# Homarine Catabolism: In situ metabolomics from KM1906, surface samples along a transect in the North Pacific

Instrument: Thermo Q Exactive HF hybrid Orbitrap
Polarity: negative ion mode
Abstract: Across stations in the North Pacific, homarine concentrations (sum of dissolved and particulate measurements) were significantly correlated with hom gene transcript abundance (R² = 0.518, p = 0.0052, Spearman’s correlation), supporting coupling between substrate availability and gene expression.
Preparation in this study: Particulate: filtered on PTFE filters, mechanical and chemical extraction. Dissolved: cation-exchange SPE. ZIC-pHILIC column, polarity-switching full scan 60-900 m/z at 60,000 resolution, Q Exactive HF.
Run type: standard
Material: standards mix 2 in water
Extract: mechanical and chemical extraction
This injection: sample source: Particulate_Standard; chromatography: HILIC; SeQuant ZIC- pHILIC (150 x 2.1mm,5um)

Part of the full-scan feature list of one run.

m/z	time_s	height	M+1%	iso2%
186.078	1028	1.2e5	-	-
138.066	1028	1.2e5	-	-
107.024	1028	1.1e5	-	-
121.040	1028	1.1e5	-	-
65.997	1028	1.0e5	-	-
111.055	1028	9.8e4	-	-
137.035	1028	9.7e4	-	-
125.035	1028	7.8e4	-	-
111.019	1028	6.6e4	-	-
215.083	1028	6.5e4	-	-
74.024	1028	5.4e4	-	-
123.924	1029	4.0e4	-	-
90.009	1030	7.3e4	-	-
109.941	1030	5.2e4	-	-
141.966	1031	6.6e4	-	-
264.943	1031	4.4e4	-	-
258.944	1032	6.2e4	-	-
249.970	1032	5.8e4	-	-
173.977	1032	7.8e4	-	-
61.036	1035	5.9e4	-	-
157.000	1035	5.6e4	-	-
158.016	1035	5.2e4	-	-
138.066	1035	4.5e4	-	-
99.019	1036	4.5e4	-	-
158.126	1037	4.4e4	-	-
74.024	1038	6.0e4	-	-
63.961	1039	7.6e4	-	-
325.185	1039	5.3e4	-	-
227.202	1039	5.3e4	-	-
115.003	1039	4.8e4	-	-
114.933	1039	4.6e4	-	-
91.029	1040	3.2e5	-	-
108.019	1040	1.2e5	-	-
118.040	1040	1.1e5	-	-
124.051	1040	1.1e5	-	-
147.067	1040	9.6e4	-	-
133.051	1040	7.5e4	-	-
121.040	1040	6.8e4	-	-
100.039	1040	4.9e4	-	-
135.035	1041	6.9e4	-	-
